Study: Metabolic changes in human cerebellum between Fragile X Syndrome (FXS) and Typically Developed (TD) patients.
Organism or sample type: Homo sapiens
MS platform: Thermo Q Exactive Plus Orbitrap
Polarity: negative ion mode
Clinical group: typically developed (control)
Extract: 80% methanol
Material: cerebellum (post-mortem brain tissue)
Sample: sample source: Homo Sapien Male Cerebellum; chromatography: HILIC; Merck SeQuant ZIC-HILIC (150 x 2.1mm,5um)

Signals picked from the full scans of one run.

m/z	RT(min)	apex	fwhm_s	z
131.035	15.67	1.4e5	7	-
118.926	15.67	1.2e5	99	-
146.035	15.67	5.7e4	7	-
198.078	15.67	5.4e4	10	-
174.066	15.67	3.6e4	9	-
165.077	15.67	3.4e4	29	-
135.030	15.67	3.4e4	15	-
183.067	15.67	3.0e4	6	-
240.089	15.67	2.7e4	3	-
147.030	15.67	2.7e4	15	-
199.097	15.67	2.6e4	20	-
158.046	15.67	2.5e4	6	-
159.030	15.67	2.5e4	6	-
103.998	15.67	2.5e4	15	-
151.062	15.67	2.5e4	7	-
164.082	15.67	2.4e4	7	-
108.038	15.67	2.4e4	33	-
161.082	15.67	2.3e4	7	-
229.084	15.67	2.3e4	4	-
176.046	15.67	2.2e4	7	-
201.113	15.67	2.1e4	12	-
127.014	15.67	2.1e4	10	-
150.066	15.69	8.6e4	4	-
72.008	15.69	3.3e4	57	-
116.932	15.69	2.8e4	32	-
152.071	15.69	2.7e4	42	-
132.019	15.69	2.5e4	7	-
138.019	15.69	2.5e4	22	-
124.039	15.69	2.4e4	17	-
153.030	15.69	2.3e4	6	-
149.035	15.69	2.2e4	15	-
213.089	15.69	2.2e4	9	-
157.129	15.69	2.1e4	6	-
116.923	15.74	2.8e4	6	-
134.984	15.74	2.0e4	25	-
214.898	15.76	2.9e4	10	-
183.102	15.76	2.4e4	7	-
99.044	15.79	2.4e4	52	-
191.019	15.79	2.1e4	35	-
137.023	15.79	2.1e4	15	-
131.035	15.81	1.8e5	6	-
138.030	15.81	5.0e4	38	-
135.067	15.81	3.7e4	6	-
204.089	15.81	3.3e4	20	-
255.100	15.81	3.3e4	4	-
162.078	15.81	3.0e4	17	-
226.073	15.81	2.8e4	3	-
133.059	15.81	2.7e4	29	-
140.071	15.81	2.3e4	10	-
141.066	15.81	2.0e4	6	-
97.028	15.84	3.4e4	20	-
200.957	15.84	2.0e4	12	-
162.959	15.86	9.7e4	23	-
182.854	15.86	3.1e4	78	-
216.903	15.86	2.4e4	6	-
107.049	15.86	2.3e4	23	-
131.035	15.89	1.8e5	6	-
171.067	15.89	1.4e5	20	-
189.077	15.89	1.2e5	19	-
150.066	15.89	1.1e5	13	-
186.078	15.89	1.1e5	22	-
147.067	15.89	1.1e5	19	-
202.073	15.89	8.7e4	19	-
177.077	15.89	8.3e4	20	-
172.062	15.89	8.2e4	19	-
184.062	15.89	5.6e4	10	-
214.073	15.89	5.4e4	17	-
174.066	15.89	4.4e4	17	-
120.019	15.89	4.1e4	20	-
212.094	15.89	3.8e4	13	-
230.851	15.89	3.6e4	7	-
183.067	15.89	3.3e4	29	-
174.078	15.89	3.2e4	10	-
196.062	15.89	3.0e4	19	-
140.965	15.89	2.6e4	49	-
213.089	15.89	2.5e4	16	-
237.089	15.89	2.5e4	7	-
168.041	15.89	2.3e4	7	-
251.105	15.89	2.2e4	4	-
239.105	15.89	2.2e4	6	-
143.070	15.91	1.6e5	36	-
203.057	15.91	2.9e4	12	-
244.084	15.91	2.7e4	15	-
200.173	15.91	2.6e4	48	-
96.055	15.91	2.2e4	25	-
127.014	15.93	2.4e4	28	-
107.024	15.96	1.4e5	19	-
173.046	15.96	9.2e4	19	-
152.046	15.96	8.7e4	19	-
138.066	15.96	7.4e4	20	-
193.072	15.96	4.9e4	20	-
135.030	15.96	4.8e4	19	-
134.071	15.96	4.7e4	29	-
179.057	15.96	4.5e4	20	-
188.057	15.96	4.3e4	23	-
160.062	15.96	4.3e4	29	-
200.057	15.96	3.6e4	20	-
232.084	15.96	3.3e4	11	-
199.062	15.96	3.2e4	19	-
132.019	15.96	3.1e4	10	-
108.044	15.96	2.9e4	13	-
176.082	15.96	2.7e4	20	-
242.105	15.96	2.3e4	15	-
87.019	15.96	2.2e4	38	-
84.019	15.96	2.1e4	9	-
118.950	15.96	2.1e4	17	-
207.088	15.96	2.1e4	7	-
112.050	15.96	2.0e4	6	-
131.035	15.98	1.6e5	9	-
164.046	15.98	8.8e4	19	-
93.008	15.98	5.5e4	13	-
140.046	15.98	4.6e4	17	-
94.003	15.98	4.4e4	6	-
135.019	15.98	3.2e4	10	-
108.056	15.98	3.1e4	19	-
191.093	15.98	2.9e4	12	-
199.073	15.98	2.6e4	10	-
180.077	15.98	2.3e4	12	-
185.046	15.98	2.2e4	7	-
192.911	15.98	2.1e4	9	-
162.959	16.01	1.2e5	7	-
161.082	16.01	3.4e4	17	-
154.061	16.01	2.6e4	28	-
142.050	16.01	2.5e4	16	-
153.030	16.01	2.4e4	16	-
176.057	16.01	2.4e4	7	-
230.068	16.01	2.3e4	17	-
218.068	16.01	2.3e4	7	-
119.060	16.01	2.1e4	12	-
170.081	16.03	2.0e4	7	-
80.964	16.06	1.9e5	7	-
116.923	16.08	3.2e4	15	-
191.019	16.08	2.5e4	9	-
101.980	16.08	2.4e4	28	-
152.071	16.10	2.1e4	10	-
183.138	16.13	2.3e4	25	-
137.939	16.13	2.0e4	22	-
91.029	16.15	1.2e5	9	-
97.028	16.15	3.0e4	10	-
164.954	16.15	2.2e4	7	-
157.129	16.15	2.1e4	20	-
174.915	16.20	2.8e4	16	-
116.034	16.20	2.2e4	10	-
72.008	16.20	2.1e4	9	-
131.035	16.22	1.8e5	9	-
150.066	16.22	1.0e5	12	-
214.073	16.22	5.0e4	9	-
225.089	16.22	3.6e4	4	-
200.093	16.22	3.6e4	12	-
230.105	16.22	3.5e4	6	-
174.066	16.22	3.5e4	20	-
147.030	16.22	3.4e4	17	-
158.046	16.22	3.3e4	7	-
203.093	16.22	3.3e4	28	-
212.094	16.22	2.8e4	7	-
108.056	16.22	2.6e4	13	-
96.055	16.22	2.4e4	13	-
217.073	16.22	2.4e4	19	-
203.057	16.22	2.3e4	9	-
112.050	16.22	2.2e4	23	-
142.040	16.22	2.2e4	7	-
187.133	16.22	2.2e4	19	-
146.054	16.22	2.1e4	7	-
135.067	16.22	2.0e4	9	-
135.019	16.22	2.0e4	6	-
116.932	16.25	2.6e4	16	-
414.819	16.25	2.2e4	4	-
140.071	16.25	2.2e4	20	-
103.998	16.25	2.2e4	6	-
143.070	16.27	1.7e5	25	-
134.984	16.30	2.1e4	16	-
131.035	16.32	1.3e5	6	-
116.923	16.32	2.8e4	7	-
164.082	16.32	2.6e4	17	-
174.078	16.32	2.3e4	16	-
108.044	16.32	2.3e4	20	-
91.029	16.35	1.8e5	9	-
179.057	16.35	4.5e4	10	-
126.030	16.35	4.4e4	20	-
104.024	16.35	2.7e4	10	-
220.101	16.35	2.0e4	11	-
118.950	16.37	2.1e4	6	-
94.003	16.39	3.4e4	10	-
116.931	16.39	2.8e4	10	-
157.129	16.39	2.3e4	10	-
161.082	16.44	3.0e4	16	-
